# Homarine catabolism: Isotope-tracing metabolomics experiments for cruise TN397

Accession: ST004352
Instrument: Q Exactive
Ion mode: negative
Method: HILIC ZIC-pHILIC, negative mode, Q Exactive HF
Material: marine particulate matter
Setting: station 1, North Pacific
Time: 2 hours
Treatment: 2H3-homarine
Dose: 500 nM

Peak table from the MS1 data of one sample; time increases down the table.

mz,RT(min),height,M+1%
166.0615,6.25,1.2e5,-
68.0242,6.25,9.5e4,-
114.9352,6.25,9.0e4,-
146.0463,6.25,8.4e4,-
72.9919,6.25,8.0e4,-
93.0277,6.25,7.9e4,-
213.0894,6.25,7.9e4,-
100.0029,6.25,6.9e4,-
243.0999,6.25,6.4e4,-
122.0544,6.25,6.1e4,-
191.0570,6.25,5.8e4,-
180.0775,6.25,5.8e4,-
137.0711,6.25,4.8e4,-
137.0540,6.25,4.3e4,-
119.0351,6.27,5.6e4,-
103.0292,6.27,5.0e4,-
220.0836,6.27,3.8e4,-
235.1213,6.28,9.2e4,-
238.1278,6.28,6.2e4,-
158.0353,6.28,5.2e4,-
172.0067,6.30,2.3e5,-
139.0584,6.30,2.2e5,-
169.0513,6.30,9.4e4,-
151.0505,6.30,6.1e4,-
227.1050,6.30,5.8e4,-
88.0393,6.30,5.1e4,-
74.9924,6.30,4.6e4,-
176.0460,6.30,4.3e4,-
61.0031,6.31,9.2e4,-
108.0444,6.31,4.8e4,-
141.0660,6.31,4.3e4,-
93.0196,6.33,6.5e4,-
210.0593,6.34,1.4e5,-
83.0433,6.36,4.8e4,-
61.0174,6.39,4.1e5,-
82.9598,6.39,5.3e4,-
134.0463,6.40,5.6e4,-
154.0614,6.45,4.3e4,-
164.0570,6.45,4.3e4,-
96.9590,6.47,8.0e4,-
147.0304,6.47,6.8e4,-
159.0304,6.47,6.6e4,-
134.0544,6.47,5.2e4,-
151.0392,6.47,5.0e4,-
78.9657,6.47,4.5e4,-
137.0711,6.47,4.0e4,-
108.0323,6.47,3.8e4,-
116.9275,6.48,3.0e5,-
77.9685,6.48,5.6e4,-
124.0326,6.48,4.9e4,-
80.9157,6.48,4.9e4,-
311.1692,6.48,3.7e4,-
239.1129,6.51,4.6e4,-
179.0567,6.53,5.9e4,-
221.1546,6.53,5.1e4,-
132.0194,6.54,6.0e4,-
155.0356,6.54,6.0e4,-
116.9334,6.54,4.7e4,-
283.6374,6.54,4.5e4,-
227.1049,6.54,3.8e4,-
117.0194,6.56,9.7e4,-
61.0368,6.56,6.6e4,-
80.0107,6.56,5.5e4,-
116.0343,6.56,4.5e4,-
108.0447,6.56,4.5e4,-
150.0300,6.57,7.7e4,-
93.0447,6.57,7.1e4,-
158.0545,6.57,6.2e4,-
199.1700,6.57,4.7e4,-
293.1765,6.57,4.6e4,-
83.0433,6.57,4.4e4,-
228.0697,6.59,6.8e4,-
94.0035,6.60,8.9e4,-
115.0058,6.60,7.2e4,-
134.0589,6.62,5.5e4,-
114.0550,6.62,4.9e4,-
238.1278,6.62,4.9e4,-
336.3279,6.62,3.8e4,-
239.1400,6.65,6.1e4,-
61.0271,6.66,1.1e5,-
82.9598,6.66,6.0e4,-
114.9350,6.66,5.2e4,-
126.0664,6.68,7.1e4,-
80.9157,6.68,5.0e4,-
167.0570,6.69,1.9e5,-
132.0387,6.69,4.0e4,-
171.1384,6.71,5.9e4,-
139.9372,6.71,5.6e4,-
239.1130,6.71,3.9e4,-
85.0284,6.72,2.8e5,-
80.0242,6.72,5.2e4,-
129.0296,6.72,4.4e4,-
85.0031,6.72,4.0e4,-
138.0664,6.74,3.0e5,-
133.0399,6.74,2.8e5,-
179.0569,6.74,2.6e5,-
119.0241,6.74,2.3e5,-
202.0731,6.74,2.2e5,-
160.0621,6.74,2.2e5,-
200.0938,6.74,2.1e5,-
190.0730,6.74,2.0e5,-
187.0620,6.74,2.0e5,-
160.0509,6.74,1.8e5,-
216.0889,6.74,1.7e5,-
61.0019,6.74,1.7e5,-
178.0617,6.74,1.6e5,-
192.0887,6.74,1.5e5,-
152.0458,6.74,1.4e5,-
191.0933,6.74,1.4e5,-
133.0591,6.74,1.2e5,-
176.0824,6.74,1.1e5,-
191.0570,6.74,1.1e5,-
139.0617,6.74,1.0e5,-
213.0887,6.74,1.0e5,-
178.0729,6.74,9.5e4,-
146.0544,6.74,9.5e4,-
151.0506,6.74,9.2e4,-
228.0888,6.74,8.6e4,-
193.0728,6.74,8.2e4,-
93.0195,6.74,7.9e4,-
200.0574,6.74,6.7e4,-
99.0553,6.74,6.3e4,-
117.0446,6.74,6.1e4,-
119.0349,6.74,5.5e4,-
117.0547,6.75,4.7e4,-
237.0893,6.75,4.0e4,-
61.0431,6.77,5.7e4,-
221.1545,6.79,4.8e4,-
238.1277,6.79,4.7e4,-
248.7666,6.79,3.7e4,-
208.1101,6.80,6.7e4,-
194.9394,6.80,4.1e4,-
293.1763,6.82,5.0e4,-
61.0037,6.83,6.2e4,-
173.9569,6.89,4.4e4,-
179.0569,6.91,1.7e5,-
112.0506,6.91,1.4e5,-
199.0734,6.91,9.1e4,-
201.0891,6.91,7.7e4,-
154.0614,6.91,6.3e4,-
79.9562,6.91,5.9e4,-
149.0825,6.91,5.8e4,-
165.0410,6.91,5.0e4,-
211.0734,6.91,4.8e4,-
117.0448,6.91,4.7e4,-
108.0323,6.91,4.5e4,-
149.0541,6.91,4.5e4,-
199.1699,6.91,4.1e4,-
148.0702,6.91,3.9e4,-
61.0368,6.94,6.4e4,-
129.0548,6.94,5.0e4,-
93.0277,6.94,4.8e4,-
68.0242,6.94,4.8e4,-
126.0300,6.95,5.6e4,-
130.0864,6.97,1.5e5,-
155.0356,6.98,5.0e4,-
119.0347,6.98,3.9e4,-
210.0783,7.00,6.5e4,-
114.0550,7.00,4.5e4,-
169.0976,7.01,2.0e5,-
74.9926,7.01,9.9e4,-
135.0303,7.03,1.2e5,-
159.0294,7.03,8.3e4,-
336.3277,7.03,3.8e4,-
93.0196,7.05,4.5e4,-
94.0036,7.08,5.9e4,-
206.0464,7.08,5.6e4,-
157.0114,7.08,4.8e4,-
82.9598,7.08,4.8e4,-
139.9372,7.12,4.5e4,-
61.0368,7.15,6.7e4,-
117.9276,7.15,4.6e4,-
61.0271,7.17,1.0e5,-
61.0105,7.18,4.5e4,-
228.0889,7.18,4.0e4,-
143.0705,7.18,3.8e4,-
471.9433,7.20,8.2e4,-
302.0008,7.20,6.2e4,-
283.6374,7.20,3.9e4,-
79.0290,7.21,6.3e4,-
99.0553,7.21,5.3e4,-
84.0443,7.21,4.9e4,-
103.0390,7.21,4.6e4,-
218.1045,7.23,3.9e4,-
80.9157,7.24,4.3e4,-
61.0174,7.26,4.0e5,-
114.0550,7.26,4.4e4,-
139.0156,7.27,9.8e4,-
61.0035,7.29,6.5e4,-
89.0134,7.34,1.5e5,-
191.0933,7.34,1.1e5,-
169.0513,7.34,6.7e4,-
146.0715,7.35,4.2e5,-
173.0826,7.35,3.9e5,-
162.0666,7.35,3.6e5,-
186.0780,7.35,3.5e5,-
200.0938,7.35,3.5e5,-
134.0714,7.35,3.4e5,-
177.0776,7.35,3.4e5,-
172.0622,7.35,3.4e5,-
